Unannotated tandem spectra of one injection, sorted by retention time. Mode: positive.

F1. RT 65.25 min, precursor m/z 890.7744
563.5522, 10
575.5287, 17
577.5831, 15
589.5316, 41
591.5263, 33
593.5092, 7
603.5636, 12
616.6077, 9
617.6248, 22
705.6581, 9
707.6129, 17
827.8806, 9
831.6558, 100
832.7094, 8
845.7700, 25
855.8162, 20
872.7539, 15
873.8099, 19

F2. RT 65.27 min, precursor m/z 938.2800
305.9678, 100
306.9509, 21
639.4396, 39
640.6558, 10
653.6505, 11
681.5682, 9
760.9113, 10
819.8268, 22
820.8331, 19
836.8700, 16
877.7252, 33
878.7203, 27
879.6823, 11
901.8965, 10
902.7056, 12
919.7650, 88
920.6907, 77
921.5156, 12

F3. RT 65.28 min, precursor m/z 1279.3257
341.0864, 78
355.0240, 70
356.1305, 19
371.0090, 100
429.0979, 59
445.1567, 25
446.1512, 39
939.7993, 31
1027.5909, 28
1054.0646, 19
1118.6748, 24
1154.2601, 20
1192.0502, 34
1195.1832, 23
1220.3010, 20
1232.1361, 21
1245.2216, 19
1262.3035, 63

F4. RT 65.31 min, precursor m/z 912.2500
149.0441, 87
151.0408, 42
221.0832, 64
223.0795, 60
225.0418, 45
227.0383, 44
287.0053, 39
301.0573, 53
343.0142, 57
355.0682, 38
356.0688, 46
357.0659, 100
358.0659, 59
359.0599, 54
360.0289, 42
361.0245, 93
362.0244, 53
363.0222, 52

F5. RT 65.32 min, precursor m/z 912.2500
283.0172, 16
343.0098, 29
343.9925, 20
345.0231, 18
355.0574, 19
356.0614, 26
357.0422, 57
358.0400, 39
359.0316, 35
429.0877, 23
430.1154, 38
431.0839, 100
432.0792, 82
433.0823, 97
434.0671, 34
435.0595, 18
893.8551, 13
895.0691, 21

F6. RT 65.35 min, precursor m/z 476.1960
100.1118, 23
119.8347, 5
147.0647, 6
149.0440, 86
167.0543, 21
197.8710, 5
221.0829, 100
225.0417, 86
239.0931, 33
249.7260, 5
281.0493, 37
281.8928, 4
295.1009, 49
299.0600, 53
313.1115, 6
340.7502, 5
355.0662, 7
369.1206, 28

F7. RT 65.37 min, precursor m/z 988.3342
606.7327, 35
643.4758, 25
660.6198, 24
669.5610, 31
837.8225, 34
855.9327, 26
878.9790, 17
899.9611, 17
908.8534, 19
914.1598, 26
924.9141, 25
928.8671, 30
931.3621, 22
932.7104, 20
952.8591, 18
970.1487, 43
970.9342, 100
972.0145, 16

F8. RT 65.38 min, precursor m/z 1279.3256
325.2643, 34
341.0132, 22
342.1266, 30
355.1436, 79
356.0482, 33
371.0605, 94
429.2159, 100
430.2884, 72
445.1259, 28
783.8087, 20
826.5557, 30
994.8616, 46
1024.6306, 26
1181.3804, 22
1219.8176, 33
1220.8551, 23
1261.2517, 48
1261.9153, 22

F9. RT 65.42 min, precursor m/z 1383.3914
403.3440, 42
463.3118, 32
784.6921, 25
948.0559, 35
1100.9777, 100
1324.6610, 75
1366.0919, 55

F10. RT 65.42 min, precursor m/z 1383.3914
429.0459, 27
990.8015, 28
1123.0717, 59
1180.7524, 74
1320.1613, 100
1347.4962, 44

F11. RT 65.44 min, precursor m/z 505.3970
281.0351, 28
282.0718, 11
283.0656, 35
343.0283, 6
375.4054, 5
415.3602, 6
416.2167, 5
417.1346, 24
418.0663, 5
429.3198, 5
445.3280, 18
447.3783, 9
460.2872, 20
469.5597, 10
470.4500, 7
487.4467, 100
488.4510, 14
496.7571, 15

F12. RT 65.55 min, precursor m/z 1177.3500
149.0439, 3
163.0594, 6
181.0700, 2
221.0830, 2
223.0622, 9
224.0625, 2
225.0425, 3
237.0778, 100
238.0783, 34
239.0744, 20
240.0754, 4
311.0962, 6
312.0967, 3

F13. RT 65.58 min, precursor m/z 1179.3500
163.0602, 7
223.0615, 7
224.0647, 3
237.0778, 100
238.0780, 44
239.0745, 45
240.0757, 9
241.0685, 3
299.0565, 3
304.1105, 3
311.0968, 5
313.0955, 4
391.3675, 3
601.6220, 3
714.4114, 3
790.2596, 3
823.8704, 3
888.3619, 3

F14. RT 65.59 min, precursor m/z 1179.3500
906.4064, 2
907.3618, 2
908.3208, 3
1128.6458, 6
1129.5797, 28
1130.3788, 100
1131.1411, 4

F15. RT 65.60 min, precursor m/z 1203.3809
373.1563, 9
430.0841, 7
473.5198, 6
616.6946, 6
677.8751, 6
837.6685, 8
903.3546, 20
904.2643, 11
956.1714, 6
1020.8800, 9
1122.1962, 10
1125.4948, 7
1126.4183, 100
1144.1791, 7
1154.3083, 8
1158.0615, 15
1185.1619, 10
1186.0106, 7

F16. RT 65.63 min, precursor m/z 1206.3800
517.6530, 16
687.7950, 13
727.4625, 23
809.8954, 9
967.9789, 10
1031.0411, 11
1066.0692, 19
1103.3612, 28
1118.0875, 5
1119.2278, 13
1128.6835, 36
1129.5250, 100
1157.3669, 12
1170.1658, 20
1188.0977, 51
1189.2393, 25
1198.0746, 33

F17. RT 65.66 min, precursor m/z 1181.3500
197.8601, 7
209.0427, 6
223.0606, 8
237.0779, 100
238.0785, 60
239.0747, 80
240.0744, 27
276.8518, 7
298.3582, 7
313.0632, 8
380.7768, 6
497.0324, 7
546.6641, 8
774.8820, 7
947.6184, 7

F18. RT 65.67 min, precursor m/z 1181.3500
908.3912, 2
910.3588, 3
1130.5237, 4
1131.5542, 16
1132.3596, 100
1133.0958, 3

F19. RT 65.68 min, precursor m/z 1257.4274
465.3182, 21
516.3114, 18
807.4982, 20
821.0570, 25
861.7993, 21
939.9919, 19
966.1357, 34
1098.1503, 32
1130.1034, 59
1148.1451, 36
1178.7482, 35
1183.1594, 19
1185.2371, 26
1197.2063, 18
1198.1224, 44
1214.6093, 30
1228.3666, 43
1239.1719, 100

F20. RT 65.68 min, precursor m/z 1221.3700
326.3427, 27
447.4749, 23
506.4873, 36
528.6127, 16
538.5401, 27
652.0482, 32
747.6689, 32
827.7421, 51
901.8105, 15
918.7303, 30
961.7528, 45
964.7419, 21
969.8010, 100
1118.0011, 29
1135.3434, 20
1144.4309, 30
1203.1864, 69
1204.5238, 45

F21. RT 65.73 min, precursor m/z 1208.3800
464.9860, 44
477.0220, 45
598.4926, 25
712.7345, 33
755.8883, 27
892.3965, 95
905.9987, 44
926.8164, 26
1119.9506, 34
1129.9329, 32
1130.7294, 25
1131.4573, 42
1136.6989, 28
1148.9066, 27
1154.8168, 38
1162.3400, 32
1190.3407, 100
1191.0732, 47

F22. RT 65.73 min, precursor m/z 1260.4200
547.4291, 26
791.9479, 32
793.6628, 25
840.7188, 72
876.4403, 43
910.3801, 28
929.8945, 28
944.8213, 48
969.1564, 42
969.9561, 93
1016.9476, 43
1161.4995, 26
1185.1428, 30
1200.2982, 24
1218.2864, 23
1226.3871, 61
1242.3513, 100
1243.3848, 23

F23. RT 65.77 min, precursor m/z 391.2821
71.0939, 14
113.1164, 34
148.9957, 100
167.0435, 22
261.0349, 22
279.1786, 97
331.3062, 2
373.3459, 10
374.2798, 3

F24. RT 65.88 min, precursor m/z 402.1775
100.1181, 8
123.1485, 2
283.3371, 7
295.1600, 5
312.3714, 2
321.2354, 3
339.2057, 10
357.3156, 12
365.4007, 3
367.2024, 3
369.2213, 6
384.4036, 23
385.1850, 100

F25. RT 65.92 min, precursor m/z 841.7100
184.0078, 59
655.6295, 5
656.6224, 39
657.6880, 4
678.7360, 5
756.5575, 10
780.7230, 17
781.6873, 100
782.6732, 30
783.6349, 2
794.6283, 4
822.8285, 4
823.7969, 23
824.7454, 6

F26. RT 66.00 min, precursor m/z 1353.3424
369.0980, 18
722.6204, 26
791.6173, 9
922.9447, 27
937.8831, 34
1016.0999, 44
1125.9180, 39
1240.3082, 18
1265.5537, 10
1280.5852, 10
1294.3203, 71
1298.2114, 25
1307.9751, 22
1311.8322, 29
1324.0596, 25
1336.2844, 100

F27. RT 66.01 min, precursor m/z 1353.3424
281.0799, 53
341.0682, 47
355.0509, 100
371.1350, 47
429.1925, 49
430.1915, 38
445.0811, 57
445.9330, 39
503.8647, 28
770.5867, 28
837.8423, 32
843.5045, 19
993.6229, 19
1003.5527, 22
1007.0569, 19
1293.1766, 47
1335.3766, 39
1336.2915, 36

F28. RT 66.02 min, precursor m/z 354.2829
103.0882, 100
175.0704, 65
267.0423, 7
337.1049, 38

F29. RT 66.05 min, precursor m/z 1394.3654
516.4922, 15
548.5647, 15
788.4849, 17
836.4087, 21
924.7908, 21
1010.9088, 14
1087.9771, 24
1112.8881, 21
1138.9166, 53
1142.6719, 18
1177.1626, 15
1190.9768, 29
1191.8354, 18
1207.3798, 19
1307.6423, 22
1314.1323, 23
1365.3268, 26
1377.6138, 100

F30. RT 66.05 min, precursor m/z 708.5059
184.0721, 29
185.0758, 8
186.0770, 4
439.2018, 8
495.2629, 91
551.3247, 100
607.3876, 46
663.4495, 8

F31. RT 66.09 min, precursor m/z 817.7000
183.9999, 100
185.0164, 16
186.0052, 4
798.7174, 13
799.7394, 17

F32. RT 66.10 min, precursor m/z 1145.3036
149.0441, 2
163.0594, 2
223.0620, 7
237.0777, 100
238.0783, 20
239.0743, 12
311.0958, 4
355.0668, 3

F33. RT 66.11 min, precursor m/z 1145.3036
236.9839, 100
238.0196, 28
238.9948, 15
281.1140, 12
311.1055, 33
312.0540, 16
313.0210, 15
340.9813, 13
355.0638, 32
356.0386, 13
371.1104, 15
385.1525, 13
429.1121, 24
431.0759, 16
445.1814, 13
446.1374, 11
609.3467, 10
1113.2808, 12

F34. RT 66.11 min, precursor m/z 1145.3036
237.0387, 100
238.0014, 34
281.0379, 13
311.0793, 34
312.0794, 19
341.0379, 17
355.0333, 30
356.1343, 17
371.1593, 21
385.1589, 16
429.1005, 30
430.1265, 13
445.0991, 11
459.2288, 13
607.2415, 15
608.2526, 17
681.2885, 10
1113.4215, 11

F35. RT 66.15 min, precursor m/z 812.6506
184.0889, 13
197.0849, 6
208.0031, 4
392.3235, 4
474.5759, 2
605.5760, 4
627.6033, 100
628.4817, 2
629.6853, 3
671.8136, 6
725.5387, 6
726.6709, 3
752.6903, 5
753.6696, 27
777.6967, 6
794.7089, 8
795.6718, 35

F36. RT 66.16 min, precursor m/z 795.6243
197.0422, 100
237.0480, 9
509.5070, 8
535.4380, 9
543.5337, 15
577.4997, 10
585.5833, 17
599.5974, 28
611.5922, 15
645.5164, 10
671.5854, 13
685.5756, 9
699.5951, 11
713.6255, 19
763.6652, 47
764.6688, 18
777.0706, 10
777.7369, 46

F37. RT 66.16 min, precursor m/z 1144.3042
237.0318, 100
281.0288, 20
311.0818, 43
340.9926, 19
355.0580, 37
371.0977, 29
385.1464, 17
429.0795, 38
445.1133, 15
459.1578, 14
503.1252, 19
533.1337, 14
607.2516, 23
681.2276, 11
755.2982, 9
829.2893, 10
1111.3514, 8
1112.4784, 6

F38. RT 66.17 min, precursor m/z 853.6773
120.9656, 6
124.9990, 4
162.9545, 6
164.0076, 11
184.0722, 100
185.0759, 10
284.3367, 2
426.3942, 3
670.1728, 2
670.6068, 4
690.6415, 10
712.6242, 14
794.5679, 4

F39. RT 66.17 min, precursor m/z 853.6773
184.0468, 11
597.6488, 3
670.7478, 2
711.7101, 7
712.6987, 99
713.5044, 3
768.6824, 2
794.6257, 100
795.3005, 2
795.9717, 3
809.7056, 2
810.6836, 32
835.6094, 14
836.7828, 5

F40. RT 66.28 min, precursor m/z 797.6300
184.0274, 25
197.0345, 100
197.9959, 38
199.0692, 10
599.6814, 10
600.6732, 18
601.6237, 13
614.7117, 16
646.5863, 10
656.6498, 42
714.6124, 10
715.6964, 14
737.6688, 14
738.6554, 59
764.6353, 18
765.7126, 35
766.7189, 17
779.7942, 31

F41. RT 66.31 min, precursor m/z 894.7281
100.1116, 22
124.9990, 4
184.0721, 100
319.2184, 2
894.7158, 8

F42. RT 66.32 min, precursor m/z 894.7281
184.0381, 94
319.3121, 36
551.7581, 33
577.6840, 54
591.6324, 43
592.6534, 75
593.6406, 81
613.6512, 61
621.6129, 30
639.6620, 100
709.7366, 93
753.8911, 33
809.7175, 66
835.7666, 67
836.6807, 63
849.7958, 40
877.0275, 70
877.9695, 33

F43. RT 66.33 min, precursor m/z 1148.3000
223.0618, 7
225.0543, 2
237.0778, 100
238.0782, 33
239.0744, 31
240.0740, 4
299.0604, 2
311.0972, 5
312.0982, 2
313.0943, 2
610.0251, 2

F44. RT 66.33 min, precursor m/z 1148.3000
237.0606, 100
238.0688, 31
239.0992, 37
312.1132, 20
313.1433, 15
341.1901, 25
343.0928, 20
356.0659, 30
371.1406, 16
372.1497, 20
385.0467, 21
430.1242, 17
431.1958, 38
459.3038, 20
505.2365, 19
609.2706, 15
1130.0668, 22
1131.1085, 28

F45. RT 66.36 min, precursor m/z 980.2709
149.0440, 80
167.0544, 18
221.0830, 75
225.0416, 59
239.0934, 39
281.0496, 76
285.0082, 34
295.1020, 7
299.0601, 100
326.9628, 7
341.0161, 65
344.9742, 20
355.0679, 85
359.0266, 97
400.9828, 12
415.0342, 41
429.0860, 24
475.0019, 7

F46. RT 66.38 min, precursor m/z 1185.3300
837.7594, 76
838.8604, 45
839.5662, 27
850.4249, 24
894.7921, 27
903.5909, 27
907.3779, 32
943.6050, 21
1025.9735, 31
1077.8218, 45
1099.1543, 23
1100.7817, 24
1125.7180, 34
1150.9967, 86
1154.6249, 24
1156.1421, 31
1168.0186, 100
1169.2603, 65

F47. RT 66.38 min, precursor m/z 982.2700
149.0441, 100
221.0831, 85
225.0415, 63
239.0934, 40
281.0496, 69
283.0470, 21
285.0077, 32
299.0601, 85
300.0606, 26
301.0575, 24
341.0161, 53
355.0676, 66
356.0694, 30
357.0657, 32
359.0267, 79
360.0273, 37
361.0239, 29
415.0349, 28

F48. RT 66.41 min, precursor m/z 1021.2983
630.7213, 24
646.5531, 21
655.9695, 15
681.7938, 19
691.7601, 55
839.7548, 64
890.1219, 21
927.5144, 18
934.7522, 18
937.8213, 28
947.8402, 24
960.8480, 19
961.6125, 39
963.0260, 34
978.1163, 32
979.9904, 61
1003.0498, 47
1004.0189, 100

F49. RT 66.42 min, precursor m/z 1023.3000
385.1375, 66
641.4875, 31
705.7094, 35
718.7161, 31
778.8716, 32
797.7155, 53
866.3080, 37
880.6195, 38
917.2054, 30
918.6178, 34
933.0682, 20
936.3245, 38
939.6497, 28
964.6230, 72
980.0475, 60
987.6342, 31
1004.9736, 67
1005.9509, 100

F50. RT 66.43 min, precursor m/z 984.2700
149.0439, 100
221.0827, 73
222.0839, 25
223.0794, 26
225.0416, 49
239.0939, 34
281.0498, 39
283.0460, 30
299.0599, 57
300.0604, 38
301.0567, 47
343.0138, 35
355.0663, 36
356.0707, 26
357.0653, 47
359.0274, 45
360.0274, 39
361.0231, 58

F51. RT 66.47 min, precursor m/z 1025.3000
696.7698, 26
725.5502, 23
741.7017, 17
778.7668, 19
796.1075, 19
838.0725, 38
838.7240, 39
839.8121, 42
884.5481, 21
899.2061, 24
935.9039, 19
964.2000, 26
966.8376, 18
981.5836, 22
998.7092, 18
1006.9270, 100
1008.0175, 85
1008.9873, 29

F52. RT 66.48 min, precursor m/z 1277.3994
349.2736, 6
463.0766, 5
765.4889, 10
784.6090, 13
848.6094, 8
922.7651, 7
1068.0870, 10
1081.4302, 7
1106.3750, 5
1172.0413, 6
1200.1732, 25
1201.4153, 100
1204.8733, 17
1217.9224, 6
1220.1182, 7
1230.1318, 5
1243.4048, 7
1261.7122, 11

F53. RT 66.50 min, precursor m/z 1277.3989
681.3796, 7
739.7442, 5
836.8401, 6
909.7457, 4
991.9003, 11
1015.1555, 4
1077.6512, 8
1129.0331, 10
1141.8995, 10
1189.7767, 13
1200.4816, 100
1217.2343, 13
1224.1718, 14
1233.8943, 8

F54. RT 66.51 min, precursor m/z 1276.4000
355.3159, 11
381.4284, 8
586.7477, 7
631.7795, 10
643.6486, 6
685.5366, 6
779.7406, 6
868.0051, 10
921.9131, 6
977.3257, 9
1058.1525, 6
1199.5062, 100
1217.4844, 12
1223.3300, 15
1227.4976, 6
1241.3547, 6
1258.1863, 16
1259.0475, 34

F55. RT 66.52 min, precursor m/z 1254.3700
1204.3112, 15
1205.3718, 100

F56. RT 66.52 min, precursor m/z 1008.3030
268.1646, 14
398.2770, 19
503.1044, 14
504.2377, 19
556.4850, 16
571.6992, 15
757.5115, 41
873.7510, 19
884.1060, 18
895.9424, 15
897.8073, 20
921.7202, 47
922.3507, 18
948.2020, 25
951.0996, 20
963.1147, 14
990.8376, 46
991.9124, 100

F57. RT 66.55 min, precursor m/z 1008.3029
348.0386, 48
429.2029, 100
503.1784, 80
609.6598, 34
757.9854, 43
773.8784, 30
829.1693, 42
872.5187, 30
873.8215, 47
903.7172, 59
924.0459, 39
939.7985, 52
947.9995, 73
949.9144, 45
966.1831, 33
975.8206, 71
990.0679, 100
991.2301, 89

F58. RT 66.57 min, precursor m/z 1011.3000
281.0342, 11
299.1052, 9
341.9390, 10
393.0388, 14
461.7460, 20
590.5490, 12
724.2406, 10
727.4495, 10
828.6400, 12
849.9152, 10
915.1353, 9
923.1790, 10
950.3815, 10
951.7759, 23
967.9220, 24
975.9164, 11
993.1001, 100
994.0565, 23

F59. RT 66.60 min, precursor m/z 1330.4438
604.0890, 33
606.5568, 26
718.6788, 35
723.7385, 33
725.7177, 30
961.8439, 50
997.9366, 33
1059.9965, 27
1074.0192, 32
1140.3030, 63
1156.0543, 25
1228.2825, 65
1249.4031, 27
1267.2538, 34
1271.2196, 49
1285.3673, 30
1312.2585, 75
1313.2738, 100

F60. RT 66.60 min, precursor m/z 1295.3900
598.5121, 36
636.7310, 25
644.5070, 46
650.5873, 31
695.6643, 54
697.7100, 30
720.5613, 100
721.3314, 25
731.5280, 28
796.8687, 39
920.8589, 26
1038.6663, 33
1179.6262, 39
1180.3103, 26
1245.8219, 71
1265.4453, 25
1266.4746, 85
1277.3304, 62

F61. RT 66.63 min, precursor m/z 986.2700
281.0032, 11
282.0533, 13
282.9945, 28
284.0080, 12
343.1104, 16
356.9997, 15
430.0846, 16
431.0969, 25
432.0804, 22
433.0654, 26
434.0650, 12
504.2101, 10
505.1136, 18
506.1769, 14
507.1448, 25
508.1661, 16
969.2216, 16
986.2778, 100

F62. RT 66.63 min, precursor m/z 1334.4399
584.5266, 21
735.8883, 31
737.6042, 20
804.7837, 23
838.0337, 39
918.9949, 20
925.7719, 30
1007.2264, 23
1009.2776, 45
1050.2726, 25
1204.0581, 21
1243.8402, 23
1256.5448, 24
1272.6586, 31
1274.1869, 72
1276.4460, 29
1304.6345, 23
1316.2181, 100

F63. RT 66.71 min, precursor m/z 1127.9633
779.9106, 11
837.9137, 14
838.8389, 30
839.9186, 17
882.0466, 14
924.0299, 11
996.1016, 25
998.0100, 13
1040.1281, 12
1043.0105, 16
1053.9139, 19
1068.2241, 14
1070.0513, 15
1084.0178, 14
1092.0099, 22
1109.3497, 31
1110.1255, 100
1111.1643, 22

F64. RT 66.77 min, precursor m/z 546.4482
209.2430, 2
263.2926, 3
289.2065, 2
447.3356, 100
448.3918, 2
483.4539, 3
486.4135, 2
488.3948, 3
500.7761, 2
501.3920, 2
511.4893, 3
527.8429, 7
528.5128, 18
529.3984, 32

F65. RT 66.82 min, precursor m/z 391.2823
113.0828, 34
148.9451, 95
166.9609, 20
233.1266, 3
261.1135, 20
279.1187, 100
373.3914, 9
374.2877, 2

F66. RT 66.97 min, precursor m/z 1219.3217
311.1852, 93
313.1435, 85
341.1010, 63
342.1227, 52
355.1175, 48
356.1902, 56
357.1244, 53
371.2852, 54
429.0884, 100
430.2932, 44
445.2488, 54
446.2577, 45
503.1346, 99
504.2201, 68
607.1982, 48
608.3248, 59
609.3859, 58
757.3914, 63

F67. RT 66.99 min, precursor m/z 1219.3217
281.0543, 57
311.0678, 87
341.1335, 43
355.1561, 100
356.0886, 66
371.0649, 86
372.2009, 42
385.2226, 41
429.0286, 65
430.1232, 37
445.2841, 81
459.2469, 55
503.1250, 80
533.1384, 45
682.2626, 33
830.4069, 35
1187.6637, 67
1201.4034, 50

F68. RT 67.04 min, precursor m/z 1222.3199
282.1062, 26
311.2168, 37
312.1016, 29
341.0774, 29
355.1509, 68
357.1403, 68
373.0433, 36
385.1719, 32
430.1708, 36
535.1476, 32
536.4189, 27
607.0183, 31
758.3840, 26
905.3641, 32
1134.8790, 28
1160.3389, 30
1190.5129, 31
1204.8118, 100

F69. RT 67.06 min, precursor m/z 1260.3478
485.5206, 26
560.5945, 22
618.4899, 26
651.4969, 20
709.6495, 39
729.8573, 26
864.5967, 22
954.8760, 20
981.4263, 46
1056.0533, 29
1087.7365, 36
1128.6526, 60
1131.0994, 37
1161.3995, 19
1219.0728, 19
1232.0074, 100
1243.0642, 85
1244.0375, 28

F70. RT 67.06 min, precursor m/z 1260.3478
737.6284, 39
840.6196, 19
852.8033, 23
859.8198, 15
929.9856, 14
942.9823, 12
988.6338, 12
1018.8966, 35
1064.3444, 21
1113.8214, 15
1120.0873, 17
1134.8165, 18
1174.1193, 14
1175.8386, 35
1200.3901, 21
1224.2623, 13
1242.2028, 100
1243.3813, 12

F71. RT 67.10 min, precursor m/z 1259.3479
586.7279, 46
599.8324, 36
651.6542, 43
666.6410, 42
723.4716, 31
835.6737, 39
898.7532, 25
960.9647, 41
962.2080, 34
1038.7463, 42
1148.2140, 46
1169.4351, 30
1178.0818, 46
1196.2185, 54
1198.3346, 48
1199.4154, 67
1241.4592, 42
1242.2511, 100

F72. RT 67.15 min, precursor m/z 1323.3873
138.0557, 6
163.0564, 7
223.0612, 8
225.0429, 6
237.0778, 100
238.0797, 18
239.0737, 15
299.0608, 6
311.0974, 7
313.8642, 6
396.2646, 6
546.8401, 6
669.3257, 6
779.5200, 6
1109.8202, 6
1136.6299, 7
1159.7560, 6
1297.8495, 22

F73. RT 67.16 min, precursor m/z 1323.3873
163.0588, 8
223.0608, 9
237.0775, 100
238.0781, 17
245.2065, 4
270.9081, 4
281.0506, 5
289.8405, 4
351.2019, 5
418.2649, 4
690.3354, 4
893.6155, 4
1062.5499, 4
1184.9825, 7
1226.5580, 5
1235.9360, 5
1243.9939, 5
1297.8969, 16

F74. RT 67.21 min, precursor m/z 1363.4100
893.2303, 100
997.9113, 90
1167.1494, 93

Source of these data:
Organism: Mus musculus
MS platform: LTQ Orbitrap Velos
Method: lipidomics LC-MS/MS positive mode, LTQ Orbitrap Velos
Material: lung
Time: 7 days
Dataset: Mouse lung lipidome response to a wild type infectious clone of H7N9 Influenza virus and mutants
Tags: omics, lipidomics, H7N9
Accession: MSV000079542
